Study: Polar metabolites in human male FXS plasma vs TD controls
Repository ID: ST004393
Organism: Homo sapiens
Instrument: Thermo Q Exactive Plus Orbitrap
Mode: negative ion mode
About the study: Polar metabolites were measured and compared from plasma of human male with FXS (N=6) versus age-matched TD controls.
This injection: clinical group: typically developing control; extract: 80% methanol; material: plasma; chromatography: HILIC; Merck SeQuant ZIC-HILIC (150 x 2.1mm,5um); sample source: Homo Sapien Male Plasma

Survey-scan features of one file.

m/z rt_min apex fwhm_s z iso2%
130.081 5.28 1.0e5 9 - -
235.953 5.31 7.0e5 19 - -
172.070 5.31 7.7e4 10 - -
105.045 5.33 7.1e5 10 - -
89.026 5.33 3.1e5 16 - -
209.948 5.33 2.4e5 9 - -
182.039 5.33 1.2e5 14 - -
84.942 5.33 8.6e4 61 - -
142.086 5.33 8.5e4 17 - -
236.953 5.33 8.3e4 19 - -
187.097 5.33 8.0e4 13 - -
197.082 5.33 7.8e4 7 - -
141.066 5.33 7.7e4 13 - -
187.073 5.33 7.1e4 6 - -
119.043 5.33 6.7e4 7 - -
93.044 5.33 6.5e4 13 - -
201.089 5.35 8.1e4 7 - -
162.939 5.35 7.6e4 13 - -
84.027 5.35 6.6e4 7 - -
313.931 5.36 7.9e5 20 - -
115.014 5.38 1.2e5 9 - -
215.064 5.38 1.1e5 11 - -
185.154 5.38 6.7e4 7 - -
295.920 5.38 7.7e4 20 - -
122.071 5.40 1.9e5 30 - -
391.909 5.40 1.7e5 21 - -
107.036 5.40 1.7e5 9 - -
188.093 5.40 9.1e4 10 - -
149.054 5.40 8.4e4 11 - -
155.045 5.40 7.5e4 11 - -
95.012 5.40 7.0e4 20 - -
314.931 5.43 1.3e5 20 - -
190.050 5.43 7.0e4 7 - -
220.084 5.45 6.7e4 4 - -
168.049 5.47 6.5e4 10 - -
213.012 5.50 1.1e5 9 - -
184.097 5.54 5.7e5 16 - -
196.072 5.54 8.5e4 16 - -
153.999 5.57 1.9e5 13 - -
279.060 5.57 1.9e5 10 - -
169.051 5.57 1.4e5 9 - -
213.078 5.57 1.3e5 11 - -
213.113 5.57 1.3e5 21 - -
136.039 5.57 9.8e4 76 - -
149.993 5.57 7.6e4 37 - -
259.095 5.57 7.3e4 6 - -
131.090 5.59 7.3e5 13 - -
149.045 5.59 5.5e5 21 - -
139.050 5.59 2.2e5 9 - -
411.057 5.59 1.8e5 17 - -
150.016 5.59 1.5e5 11 - -
94.976 5.59 1.4e5 13 - -
155.009 5.59 1.4e5 16 - -
176.082 5.59 1.2e5 14 - -
489.035 5.59 9.0e4 17 - -
137.046 5.59 8.2e4 7 - -
239.087 5.59 8.1e4 17 - -
174.041 5.59 7.9e4 6 - -
136.014 5.59 7.5e4 13 - -
95.060 5.59 7.2e4 21 - -
210.078 5.62 4.2e5 10 - -
116.024 5.62 3.4e5 9 - -
94.003 5.62 3.0e5 10 - -
89.013 5.62 2.6e5 9 - -
212.094 5.62 2.4e5 30 - -
361.968 5.62 1.9e5 14 - -
155.035 5.62 1.7e5 9 - -
182.046 5.62 1.4e5 7 - -
149.035 5.62 1.3e5 9 - -
172.051 5.62 1.3e5 7 - -
269.116 5.62 1.2e5 4 - -
218.068 5.62 1.2e5 9 - -
218.104 5.62 1.2e5 9 - -
212.057 5.62 1.2e5 7 - -
108.032 5.62 9.8e4 11 - -
201.089 5.62 9.7e4 11 - -
217.083 5.62 9.5e4 9 - -
222.078 5.62 9.2e4 4 - -
151.061 5.62 9.1e4 6 - -
96.044 5.62 8.7e4 7 - -
180.077 5.62 8.5e4 9 - -
240.100 5.62 8.1e4 4 - -
152.009 5.62 7.8e4 16 - -
149.054 5.62 7.8e4 7 - -
126.028 5.62 7.7e4 17 - -
250.085 5.62 7.4e4 4 - -
190.062 5.62 7.3e4 20 - -
263.105 5.62 7.2e4 4 - -
189.041 5.62 6.9e4 6 - -
220.083 5.62 6.7e4 9 - -
160.070 5.62 6.5e4 11 - -
304.053 5.62 2.9e5 20 1 15
379.978 5.64 4.9e5 15 1 -
126.904 5.64 2.7e5 13 - -
303.000 5.64 1.7e5 14 1 -
303.998 5.64 1.3e5 13 - -
201.113 5.64 9.8e4 17 - -
220.976 5.64 7.6e4 15 - -
137.103 5.66 5.2e5 33 - -
128.030 5.66 1.6e5 13 - -
140.985 5.66 1.2e5 11 - -
79.956 5.66 1.0e5 10 - -
131.035 5.69 8.3e5 6 - -
354.107 5.69 8.1e4 11 1 -
169.097 5.71 3.9e5 100 - -
411.090 5.71 9.8e4 45 - -
323.009 5.71 8.5e4 13 - -
155.045 5.71 8.2e4 9 - -
147.029 5.73 1.4e5 30 - -
328.023 5.73 1.3e5 13 - -
150.039 5.73 1.3e5 11 - -
168.049 5.73 7.9e4 13 - -
238.128 5.76 1.4e5 94 - -
126.027 5.76 7.5e4 37 - -
381.975 5.76 6.6e4 19 - -
322.009 5.76 7.4e5 13 - -
154.057 5.78 3.9e5 14 - -
116.049 5.78 2.7e5 14 - -
414.171 5.78 1.8e5 16 - -
165.077 5.78 1.6e5 7 - -
178.072 5.78 1.2e5 24 - -
142.065 5.78 1.0e5 11 - -
94.992 5.78 1.0e5 23 - -
213.077 5.78 1.0e5 6 - -
121.003 5.78 9.6e4 20 - -
220.101 5.78 8.6e4 17 - -
324.006 5.78 8.1e4 14 - -
165.066 5.78 7.8e4 21 - -
103.002 5.78 7.5e4 10 - -
215.056 5.78 7.0e4 30 - -
94.984 5.78 6.9e4 7 - -
80.964 5.81 7.1e5 120 - -
82.040 5.81 6.2e5 31 - -
135.067 5.81 2.6e5 7 - -
164.082 5.81 2.0e5 19 - -
140.045 5.81 1.6e5 26 - -
188.093 5.81 1.4e5 17 - -
151.061 5.81 1.3e5 23 - -
115.014 5.81 1.2e5 20 - -
97.003 5.81 1.2e5 11 - -
176.082 5.81 1.2e5 7 - -
217.072 5.81 1.2e5 29 - -
137.046 5.81 1.1e5 16 - -
141.066 5.81 1.0e5 23 - -
158.054 5.81 1.0e5 10 - -
235.073 5.81 9.6e4 10 - -
220.083 5.81 9.5e4 3 - -
229.072 5.81 8.6e4 34 - -
165.040 5.81 8.5e4 29 - -
100.003 5.81 8.5e4 23 - -
126.030 5.81 8.4e4 7 - -
399.986 5.81 8.0e4 14 1 -
159.077 5.81 7.9e4 7 - -
94.040 5.81 7.9e4 21 - -
95.060 5.81 7.6e4 9 - -
108.032 5.81 7.2e4 19 - -
149.054 5.81 6.6e4 9 - -
429.155 5.83 3.5e5 11 1 4
187.072 5.83 1.4e5 17 - -
185.056 5.83 1.3e5 14 - -
437.015 5.83 1.1e5 13 1 12
455.026 5.83 1.0e5 13 1 -
317.996 5.83 8.8e4 10 - -
144.029 5.85 8.5e5 14 - -
126.019 5.85 5.9e5 13 - -
116.927 5.85 4.0e5 104 - -
103.998 5.85 1.2e5 103 - -
265.057 5.85 7.5e4 19 - -
225.064 5.88 3.6e5 20 - -
158.060 5.88 2.3e5 19 - -
104.024 5.88 1.1e5 19 - -
195.905 5.88 9.0e4 63 - -
115.050 5.88 8.7e4 26 - -
144.044 5.90 9.7e4 23 - -
149.994 5.90 7.3e4 6 - -
220.084 5.90 6.8e4 4 - -
249.007 5.91 9.0e4 13 - -
133.013 5.92 7.6e5 36 - -
94.976 5.92 1.4e5 17 - -
84.044 5.92 8.4e4 10 - -
376.934 5.92 8.3e4 10 - -
272.883 5.92 8.1e4 92 - -
173.056 5.95 2.7e5 19 - -
130.050 5.95 2.0e5 27 - -
79.956 5.95 1.8e5 19 - -
182.046 5.95 1.5e5 10 - -
149.035 5.95 1.1e5 20 - -
199.097 5.95 1.1e5 20 - -
213.077 5.95 9.4e4 14 - -
187.097 5.95 9.1e4 10 - -
212.057 5.95 8.9e4 9 - -
176.082 5.95 8.8e4 10 - -
231.100 5.95 7.9e4 4 - -
397.989 5.95 6.5e4 13 - -
116.034 5.97 2.5e5 24 - -
215.023 5.97 9.9e4 13 - -
126.055 5.97 8.7e4 16 - -
174.022 5.97 6.5e4 7 - -
131.035 6.00 6.2e5 6 - -
194.905 6.00 4.7e5 103 - -
